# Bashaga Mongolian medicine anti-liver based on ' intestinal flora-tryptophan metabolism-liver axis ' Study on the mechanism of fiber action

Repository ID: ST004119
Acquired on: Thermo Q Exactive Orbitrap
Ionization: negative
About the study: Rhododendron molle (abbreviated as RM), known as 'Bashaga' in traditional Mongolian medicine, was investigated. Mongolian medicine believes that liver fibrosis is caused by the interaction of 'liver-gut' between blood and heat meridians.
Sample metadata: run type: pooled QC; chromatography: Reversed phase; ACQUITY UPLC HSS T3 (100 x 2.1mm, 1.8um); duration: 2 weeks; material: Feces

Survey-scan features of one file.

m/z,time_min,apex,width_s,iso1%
148.949,1.02,3.3e5,12,-
304.915,1.02,2.9e5,13,-
115.988,1.02,2.7e5,12,-
443.910,1.02,2.5e5,8,-
292.930,1.02,2.3e5,8,-
116.985,1.02,2.3e5,12,-
307.925,1.02,2.3e5,8,-
344.890,1.02,2.2e5,10,-
266.925,1.02,2.0e5,8,-
458.870,1.02,1.9e5,10,-
131.978,1.02,1.8e5,8,-
278.907,1.02,1.7e5,8,-
164.934,1.02,1.6e5,15,-
200.973,1.02,1.5e5,8,-
303.912,1.02,1.4e5,8,-
158.971,1.02,1.3e5,10,-
304.908,1.06,4.7e5,12,27
147.973,1.06,2.9e5,12,-
142.983,1.06,7.0e4,10,-
116.920,1.09,4.7e5,15,-
470.903,1.09,3.9e5,10,-
100.932,1.09,2.8e5,11,-
459.871,1.09,1.8e5,12,-
228.969,1.09,1.8e5,15,-
261.076,1.09,1.2e5,6,-
343.891,1.13,4.0e5,6,-
190.928,1.13,3.6e5,11,-
130.957,1.13,3.5e5,6,-
345.889,1.13,1.0e5,13,-
745.781,1.13,8.5e4,10,-
248.960,1.16,4.3e5,8,-
173.104,1.16,4.2e5,8,-
241.092,1.16,1.9e5,6,-
145.097,1.16,1.6e5,8,-
387.873,1.16,6.0e4,15,-
162.939,1.20,2.7e5,6,-
118.930,1.23,2.4e5,6,-
307.151,1.23,1.0e5,13,-
131.045,1.23,4.3e4,10,-
124.006,1.27,4.8e5,10,-
255.822,1.27,4.4e5,10,-
317.147,1.27,4.1e5,10,-
175.072,1.27,3.8e5,10,-
203.991,1.27,3.1e5,6,-
289.141,1.27,2.9e5,13,-
168.027,1.27,2.7e5,6,-
302.136,1.27,2.4e5,13,-
179.841,1.27,1.7e5,8,-
259.816,1.27,1.2e5,10,-
259.022,1.27,1.2e5,10,-
355.118,1.27,1.2e5,8,-
390.152,1.27,1.1e5,10,-
135.894,1.30,5.0e5,12,-
235.942,1.30,4.9e5,10,-
196.028,1.30,4.8e5,10,-
196.811,1.30,4.8e5,8,-
257.819,1.30,4.3e5,10,-
238.049,1.30,4.2e5,8,-
205.082,1.30,4.1e5,8,-
122.893,1.30,3.7e5,10,-
202.071,1.30,3.6e5,21,-
125.872,1.30,3.4e5,10,-
154.017,1.30,3.2e5,10,-
256.049,1.30,3.1e5,10,-
232.047,1.30,2.9e5,6,-
132.899,1.30,2.9e5,12,-
127.869,1.30,2.9e5,8,-
217.047,1.30,2.9e5,12,-
276.987,1.30,2.8e5,8,-
269.941,1.30,2.7e5,10,-
319.115,1.30,2.5e5,10,-
240.018,1.30,2.5e5,12,-
270.911,1.30,2.5e5,8,-
333.060,1.30,2.5e5,10,-
232.094,1.30,2.3e5,10,-
157.061,1.30,2.2e5,8,-
158.846,1.30,2.2e5,8,-
157.862,1.30,2.2e5,10,-
321.130,1.30,2.2e5,8,-
334.126,1.30,2.1e5,10,-
204.087,1.30,2.1e5,21,-
253.056,1.30,2.0e5,10,-
261.073,1.30,2.0e5,8,-
177.844,1.30,2.0e5,8,-
280.104,1.30,1.8e5,10,-
239.077,1.30,1.7e5,10,-
202.083,1.30,1.7e5,8,-
102.055,1.30,1.6e5,8,-
381.108,1.30,1.6e5,10,-
162.076,1.30,1.4e5,10,-
213.016,1.30,1.3e5,10,-
194.905,1.30,1.3e5,10,-
453.015,1.30,1.3e5,10,-
273.146,1.30,1.2e5,10,-
159.859,1.30,1.2e5,10,-
165.039,1.30,1.2e5,8,-
124.890,1.30,1.2e5,8,-
219.969,1.30,1.1e5,8,-
272.008,1.30,1.1e5,8,-
250.093,1.30,1.0e5,19,-
286.060,1.30,1.0e5,8,-
143.864,1.30,1.0e5,10,-
192.088,1.30,9.6e4,10,-
245.078,1.30,8.1e4,23,-
219.062,1.30,8.0e4,10,-
222.098,1.30,6.8e4,10,-
248.971,1.34,5.1e5,10,-
231.018,1.34,4.5e5,8,-
180.033,1.34,4.1e5,8,-
182.012,1.34,3.9e5,8,-
114.933,1.34,3.3e5,74,-
178.071,1.34,2.9e5,12,-
270.959,1.34,2.6e5,10,-
272.054,1.34,2.5e5,8,-
168.980,1.34,2.5e5,14,-
210.007,1.34,2.3e5,10,-
215.024,1.34,2.2e5,12,-
420.000,1.34,2.1e5,8,-
313.950,1.34,1.8e5,10,-
167.996,1.34,1.7e5,8,-
244.166,1.34,1.7e5,10,-
181.071,1.34,1.7e5,12,-
116.034,1.34,1.6e5,8,-
137.891,1.34,1.6e5,10,-
301.926,1.34,1.4e5,10,-
288.952,1.34,1.4e5,8,-
200.056,1.34,1.0e5,12,-
123.901,1.34,9.2e4,8,-
205.028,1.34,5.5e4,8,-
188.003,1.34,5.1e4,13,-
237.933,1.37,5.3e5,8,-
153.868,1.37,5.0e5,10,-
152.995,1.37,3.5e5,8,-
155.865,1.37,2.6e5,10,-
199.027,1.37,2.5e5,8,-
210.991,1.37,2.4e5,14,-
307.915,1.37,2.3e5,10,-
222.830,1.37,2.3e5,10,-
233.078,1.37,1.9e5,14,-
321.963,1.37,1.9e5,8,-
171.946,1.37,1.9e5,14,-
212.949,1.37,1.8e5,8,-
195.008,1.37,1.8e5,8,-
277.973,1.37,1.7e5,10,-
286.954,1.37,1.7e5,10,-
141.867,1.37,1.7e5,12,-
150.970,1.37,1.7e5,12,-
285.028,1.37,1.6e5,8,-
303.953,1.37,1.5e5,6,-
396.115,1.37,1.4e5,10,-
242.034,1.37,1.3e5,8,-
157.013,1.40,3.8e5,14,-
264.073,1.40,3.7e5,8,-
140.985,1.40,3.4e5,8,-
138.970,1.40,3.2e5,8,-
237.018,1.40,3.1e5,14,-
219.098,1.40,3.1e5,8,-
380.924,1.40,2.8e5,12,-
247.962,1.40,2.6e5,15,-
429.997,1.40,2.5e5,10,-
431.005,1.40,2.4e5,10,-
201.920,1.40,2.4e5,12,-
170.045,1.40,2.3e5,14,-
344.947,1.40,1.9e5,8,-
206.996,1.40,1.2e5,15,-
221.023,1.40,1.1e5,10,-
231.968,1.40,1.0e5,8,-
160.061,1.44,4.4e5,12,-
737.140,1.44,3.9e5,6,-
152.985,1.44,3.8e5,14,-
173.056,1.44,3.8e5,12,-
544.073,1.44,2.5e5,10,-
471.077,1.44,2.0e5,6,-
125.023,1.44,1.9e5,19,-
290.088,1.44,1.9e5,13,-
222.007,1.44,1.9e5,10,-
409.096,1.44,1.6e5,6,-
355.089,1.44,1.6e5,16,-
103.039,1.44,1.5e5,14,-
152.001,1.44,1.3e5,8,-
482.037,1.44,1.1e5,10,-
169.017,1.47,3.6e5,14,-
845.278,1.47,3.5e5,8,-
105.018,1.47,3.5e5,6,-
323.099,1.47,3.5e5,13,-
898.190,1.47,3.1e5,8,-
267.072,1.47,3.1e5,10,-
462.093,1.47,3.1e5,10,-
203.067,1.47,2.9e5,13,-
418.112,1.47,2.6e5,17,-
211.028,1.47,2.5e5,10,-
265.057,1.47,2.4e5,10,-
224.023,1.47,2.3e5,12,-
142.050,1.47,2.2e5,10,-
339.094,1.47,2.2e5,10,-
234.062,1.47,2.2e5,10,-
251.077,1.47,2.1e5,13,-
159.077,1.47,2.0e5,10,-
706.126,1.47,2.0e5,10,-
129.018,1.47,2.0e5,21,-
236.077,1.47,1.9e5,14,-
193.017,1.47,1.8e5,8,-
255.018,1.47,1.7e5,15,-
115.039,1.47,1.6e5,10,-
100.039,1.47,1.6e5,13,-
697.204,1.47,1.6e5,10,-
315.077,1.47,1.5e5,8,-
254.034,1.47,1.3e5,17,-
239.023,1.47,1.3e5,8,-
305.136,1.47,1.3e5,17,-
275.089,1.47,1.3e5,11,-
320.008,1.47,1.2e5,17,-
194.012,1.47,1.2e5,12,-
248.078,1.47,1.1e5,21,-
297.083,1.47,1.1e5,10,-
556.074,1.47,9.6e4,17,-
278.045,1.47,9.4e4,10,-
262.093,1.47,7.8e4,13,-
291.077,1.47,7.7e4,8,-
343.995,1.47,7.4e4,13,-
112.984,1.47,7.3e4,42,-
443.141,1.51,5.3e5,8,15
301.104,1.51,4.8e5,8,-
307.072,1.51,4.5e5,8,-
282.029,1.51,4.5e5,8,-
440.026,1.51,4.5e5,15,-
274.105,1.51,4.4e5,10,-
425.130,1.51,4.3e5,8,-
335.092,1.51,4.1e5,11,-
476.126,1.51,3.7e5,11,-
601.129,1.51,3.4e5,11,-
486.033,1.51,3.4e5,10,-
238.129,1.51,3.1e5,9,-
173.092,1.51,3.0e5,13,-
344.084,1.51,2.9e5,13,-
593.157,1.51,2.9e5,11,-
299.099,1.51,2.8e5,9,-
262.057,1.51,2.7e5,8,-
167.001,1.51,2.7e5,13,-
483.100,1.51,2.6e5,8,-
191.055,1.51,2.4e5,13,-
701.191,1.51,2.3e5,17,-
223.082,1.51,2.3e5,8,-
231.098,1.51,2.2e5,17,-
253.002,1.51,2.2e5,10,-
486.159,1.51,2.2e5,9,-
284.045,1.51,2.1e5,13,-
219.051,1.51,2.0e5,8,-
603.178,1.51,2.0e5,9,-
382.136,1.51,1.9e5,8,-
223.108,1.51,1.8e5,11,-
225.099,1.51,1.7e5,8,-
565.048,1.51,1.7e5,11,-
458.061,1.51,1.6e5,11,-
325.078,1.51,1.6e5,10,-
454.005,1.51,1.6e5,13,-
243.098,1.51,1.5e5,9,-
635.204,1.51,1.5e5,9,-
621.188,1.51,1.5e5,6,-
369.105,1.51,1.4e5,13,-
319.000,1.51,1.4e5,11,-
233.066,1.51,1.4e5,17,-
306.113,1.51,1.3e5,9,-
174.040,1.51,1.3e5,10,-
371.120,1.51,1.2e5,11,-
602.080,1.51,1.2e5,11,-
160.024,1.51,1.2e5,14,-
232.040,1.51,1.1e5,9,-
617.155,1.51,1.1e5,11,-
362.990,1.51,1.1e5,11,-
410.016,1.51,1.0e5,19,-
401.131,1.51,9.9e4,13,-
193.071,1.51,9.6e4,8,-
117.018,1.51,9.5e4,11,-
292.104,1.51,9.4e4,9,-
137.023,1.51,8.4e4,15,-
590.194,1.51,8.0e4,11,-
557.081,1.51,7.0e4,11,-
293.088,1.51,6.9e4,8,-
429.034,1.51,6.6e4,17,-
536.147,1.54,3.6e5,11,-
139.050,1.54,2.8e5,11,-
728.210,1.54,2.6e5,11,27
338.110,1.54,2.6e5,11,-
506.136,1.54,1.8e5,11,-
138.066,1.54,1.1e5,11,-
458.024,1.54,1.0e5,13,-
188.092,1.54,7.1e4,13,-
429.125,1.58,5.1e5,11,-
202.029,1.58,3.3e5,15,-
591.178,1.58,2.7e5,13,-
386.094,1.58,1.0e5,9,-
214.880,1.62,3.5e5,30,-
187.860,1.62,1.9e5,13,-
141.867,1.62,1.7e5,30,-
189.857,1.62,1.3e5,34,-
168.886,1.62,1.1e5,30,-
216.876,1.62,8.9e4,9,-
257.819,1.62,7.4e4,45,-
158.978,1.62,7.1e4,46,-
261.978,1.62,5.4e4,19,-
170.883,1.62,4.4e4,28,-
241.899,1.65,4.2e5,32,-
209.949,1.65,3.9e5,28,-
195.905,1.65,2.0e5,30,-
287.926,1.65,1.6e5,15,-
162.838,1.65,1.4e5,28,-
218.817,1.65,9.3e4,7,-
157.900,1.65,8.6e4,9,-
220.814,1.65,7.5e4,9,-
211.946,1.65,5.2e4,24,-
266.920,1.65,4.3e4,13,-
192.958,1.65,4.0e4,24,-
178.977,1.65,3.4e4,26,-
270.916,1.69,6.7e4,11,-
219.845,1.69,5.6e4,24,-
249.929,1.69,4.8e4,13,-
197.889,1.69,3.3e4,26,-
221.842,1.69,3.3e4,24,-
249.892,1.69,3.2e4,15,-
158.938,1.69,3.1e4,24,-
159.886,1.69,3.1e4,21,-
203.936,1.69,2.8e4,11,-
197.852,1.69,2.6e4,24,-
220.873,1.69,2.2e4,21,-
268.920,1.72,1.8e5,17,-
125.872,1.72,1.6e5,26,-
247.892,1.72,1.3e5,28,-
102.948,1.72,1.0e5,36,-
289.923,1.72,1.0e5,15,-
216.881,1.72,9.5e4,24,-
232.939,1.72,8.2e4,17,-
218.876,1.72,6.5e4,26,-
251.949,1.72,6.4e4,13,-
199.850,1.72,6.0e4,48,-
241.911,1.72,5.1e4,24,-
214.892,1.72,4.9e4,24,-
215.936,1.72,4.8e4,15,-
186.933,1.72,4.7e4,19,-
278.968,1.72,4.6e4,15,-
119.906,1.72,4.4e4,26,-
192.928,1.72,3.8e4,28,-
196.926,1.72,3.5e4,24,-
247.850,1.72,3.4e4,9,-
136.909,1.72,3.4e4,24,-
205.923,1.72,3.2e4,15,-
277.937,1.72,3.0e4,11,-
144.942,1.72,2.8e4,21,-
157.930,1.72,2.7e4,26,-
233.957,1.72,2.7e4,15,-
209.919,1.72,2.6e4,21,-
249.942,1.72,2.4e4,9,-
348.859,1.72,2.3e4,21,-
268.813,1.72,2.3e4,19,-
146.938,1.76,4.4e5,34,-
268.505,1.76,9.0e4,19,-
146.960,1.76,7.2e4,34,-
182.919,1.76,5.1e4,26,-
226.909,1.76,5.0e4,24,-
180.899,1.76,4.6e4,24,-
241.882,1.76,4.1e4,25,-
142.875,1.76,4.1e4,21,-
149.912,1.76,3.9e4,26,-
187.873,1.76,3.3e4,19,-
183.913,1.76,3.2e4,21,-
326.847,1.76,3.1e4,21,-
290.854,1.76,2.7e4,19,-
303.887,1.76,2.5e4,17,-
305.841,1.76,2.3e4,19,-
196.885,1.80,7.5e4,46,-
189.865,1.80,5.7e4,44,-
164.835,1.80,4.7e4,26,-
217.861,1.80,4.0e4,24,-
165.894,1.80,3.0e4,19,-
185.892,1.80,2.9e4,19,-
118.997,1.80,2.9e4,21,-
183.877,1.80,2.9e4,24,-
246.886,1.80,2.9e4,24,-
234.062,1.80,2.8e4,8,-
251.822,1.80,2.6e4,24,-
206.824,1.80,2.6e4,15,-
336.859,1.80,2.5e4,15,-
250.846,1.80,2.5e4,15,-
204.931,1.80,2.2e4,19,-
243.790,1.80,2.1e4,19,-
133.013,1.83,4.7e5,19,-
190.928,1.83,2.8e5,36,-
163.928,1.83,1.0e5,32,-
215.868,1.83,8.3e4,24,-
324.846,1.83,7.0e4,26,-
217.865,1.83,6.7e4,24,-
177.844,1.83,6.5e4,24,-
161.849,1.83,6.0e4,24,-
421.008,1.83,5.2e4,21,-
242.887,1.83,5.1e4,21,-
278.841,1.83,4.8e4,24,-
309.856,1.83,4.5e4,24,-
187.850,1.83,4.2e4,42,-
317.937,1.83,4.2e4,26,-
231.895,1.83,4.1e4,42,-
